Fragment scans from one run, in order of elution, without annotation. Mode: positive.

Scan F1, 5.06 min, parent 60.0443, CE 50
strong (>30%): 60.044 43.018
weak (<5%): 42.034

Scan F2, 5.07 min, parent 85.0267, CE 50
strong (>30%): 85.028
medium (5-30%): 57.034 42.034

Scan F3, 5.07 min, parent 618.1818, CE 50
strong (>30%): 501.141 500.153 560.160
medium (5-30%): 498.146 499.152 244.097

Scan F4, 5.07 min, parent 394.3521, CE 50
strong (>30%): 89.059 326.763 55.868 112.543 80.283 77.679 109.665 67.873 94.653

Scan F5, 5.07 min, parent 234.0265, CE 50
strong (>30%): 59.260 96.227 95.116 72.409

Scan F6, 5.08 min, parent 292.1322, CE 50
strong (>30%): 60.081 98.060 162.759
medium (5-30%): 91.713 52.278 83.319

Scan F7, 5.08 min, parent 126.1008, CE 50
strong (>30%): 126.101 109.074
medium (5-30%): 50.056 79.986 89.951

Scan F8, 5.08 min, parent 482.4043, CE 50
strong (>30%): 162.182 174.230 117.871 404.280 58.671 260.625 266.572

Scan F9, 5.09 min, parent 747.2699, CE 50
strong (>30%): 616.175 557.163 498.150 497.143
medium (5-30%): 483.127
weak (<5%): 482.116 689.072

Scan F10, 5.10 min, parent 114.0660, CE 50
strong (>30%): 44.049 114.066
medium (5-30%): 68.049

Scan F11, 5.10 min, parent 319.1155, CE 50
strong (>30%): 73.778 51.327 140.001 65.385 291.650 69.732 137.817

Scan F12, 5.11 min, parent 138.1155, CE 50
strong (>30%): 91.107
medium (5-30%): 92.110 47.053 138.116 51.947

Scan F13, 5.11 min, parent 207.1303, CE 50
strong (>30%): 86.032 87.033 85.028 115.116 66.096

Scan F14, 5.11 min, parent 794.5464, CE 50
strong (>30%): 495.266 327.078 439.204 551.329 607.389 86.096 383.142 132.102 156.147 339.176
medium (5-30%): 561.547 179.006 498.068 104.134 452.350

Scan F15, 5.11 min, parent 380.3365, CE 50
strong (>30%): 125.489 68.978 129.507 190.787

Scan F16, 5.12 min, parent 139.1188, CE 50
strong (>30%): 92.110
medium (5-30%): 47.053 139.119
weak (<5%): 46.064

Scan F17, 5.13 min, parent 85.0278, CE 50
strong (>30%): 85.028
medium (5-30%): 57.034 43.245 49.115 82.970

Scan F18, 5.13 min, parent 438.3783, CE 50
strong (>30%): 89.060 173.055 84.263 56.736

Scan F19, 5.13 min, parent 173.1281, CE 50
strong (>30%): 143.920 61.420

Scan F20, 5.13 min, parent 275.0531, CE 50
strong (>30%): 93.809 71.892

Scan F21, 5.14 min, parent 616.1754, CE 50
strong (>30%): 616.176 557.162 498.150 497.142
medium (5-30%): 483.126 482.117 468.102
weak (<5%): 496.134 481.111

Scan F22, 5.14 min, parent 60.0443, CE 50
strong (>30%): 60.044 43.018
weak (<5%): 42.034

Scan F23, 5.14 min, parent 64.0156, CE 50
strong (>30%): 57.126 41.923 58.970 61.494 42.489 56.128 58.070 44.040 52.289 40.466 48.740 54.562 48.340 58.521 43.584 51.716 46.988 46.241 54.781 59.238 41.337 50.021

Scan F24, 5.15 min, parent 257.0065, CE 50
strong (>30%): 54.999 103.377 70.751 72.472 54.662 50.170 108.852

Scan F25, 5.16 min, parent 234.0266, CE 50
strong (>30%): 76.771 205.067 211.376 126.842 137.138 95.613

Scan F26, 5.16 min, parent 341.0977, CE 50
strong (>30%): 154.123 304.632 109.386 185.704 316.225 55.583 54.242

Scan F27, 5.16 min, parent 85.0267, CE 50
strong (>30%): 85.028
medium (5-30%): 41.032 77.248 55.547 66.589

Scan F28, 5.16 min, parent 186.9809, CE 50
strong (>30%): 119.975 64.535 88.021 48.793 85.533 161.236

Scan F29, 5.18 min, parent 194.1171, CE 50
strong (>30%): 135.045
medium (5-30%): 194.118 58.065 107.048 88.029

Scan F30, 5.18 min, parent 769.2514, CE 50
strong (>30%): 521.141 523.493 371.051 87.000

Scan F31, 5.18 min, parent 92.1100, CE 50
strong (>30%): 47.053 92.110 46.064
medium (5-30%): 44.049 42.034

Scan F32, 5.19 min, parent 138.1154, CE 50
strong (>30%): 91.107 92.110
medium (5-30%): 47.053 80.082

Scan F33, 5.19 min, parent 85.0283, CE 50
strong (>30%): 85.028
medium (5-30%): 42.638

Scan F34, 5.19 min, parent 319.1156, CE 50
strong (>30%): 140.001 215.335 71.830 110.678 72.906 92.565

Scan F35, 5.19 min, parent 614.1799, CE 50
strong (>30%): 614.179 496.154 555.169 495.147
medium (5-30%): 481.131 494.143 469.376 67.056 105.903 128.054

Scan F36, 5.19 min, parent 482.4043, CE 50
strong (>30%): 89.059 261.017 138.924 142.961 179.209 111.909

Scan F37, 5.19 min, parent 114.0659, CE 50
strong (>30%): 114.066 44.049

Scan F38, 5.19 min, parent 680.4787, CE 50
strong (>30%): 430.077 519.024 347.421 349.963

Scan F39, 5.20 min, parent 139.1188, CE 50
strong (>30%): 92.110
medium (5-30%): 47.053 139.119
weak (<5%): 46.064

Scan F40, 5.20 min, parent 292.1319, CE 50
strong (>30%): 60.081 187.740 90.090

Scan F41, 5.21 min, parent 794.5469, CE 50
strong (>30%): 495.268 551.327 327.079 383.139 439.202 689.430 607.391 121.099 743.787 142.099

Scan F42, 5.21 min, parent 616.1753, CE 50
strong (>30%): 616.176 557.163 498.150 497.142
medium (5-30%): 483.126 482.120
weak (<5%): 468.101 496.135

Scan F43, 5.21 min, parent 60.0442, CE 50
strong (>30%): 60.044 43.018
weak (<5%): 42.034

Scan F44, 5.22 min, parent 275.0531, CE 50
strong (>30%): 191.228 127.997 140.110 262.132 120.951

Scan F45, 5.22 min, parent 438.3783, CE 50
strong (>30%): 89.060 59.125 63.727 114.600 53.345 216.280

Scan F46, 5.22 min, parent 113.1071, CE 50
strong (>30%): 113.107
medium (5-30%): 69.612

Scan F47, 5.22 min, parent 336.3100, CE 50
strong (>30%): 172.818 195.678 52.213

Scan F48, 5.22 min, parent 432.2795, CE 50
strong (>30%): 89.060 175.108 50.432 60.709

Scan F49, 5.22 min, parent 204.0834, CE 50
strong (>30%): 85.028
medium (5-30%): 60.081 145.049
weak (<5%): 144.102

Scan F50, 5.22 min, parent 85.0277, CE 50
strong (>30%): 85.028
medium (5-30%): 44.049 64.022 73.943

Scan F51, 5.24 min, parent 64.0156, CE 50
strong (>30%): 56.330 56.717 51.261 56.174

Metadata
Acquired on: Thermo Orbitrap Exploris 240
Run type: pooled QC
This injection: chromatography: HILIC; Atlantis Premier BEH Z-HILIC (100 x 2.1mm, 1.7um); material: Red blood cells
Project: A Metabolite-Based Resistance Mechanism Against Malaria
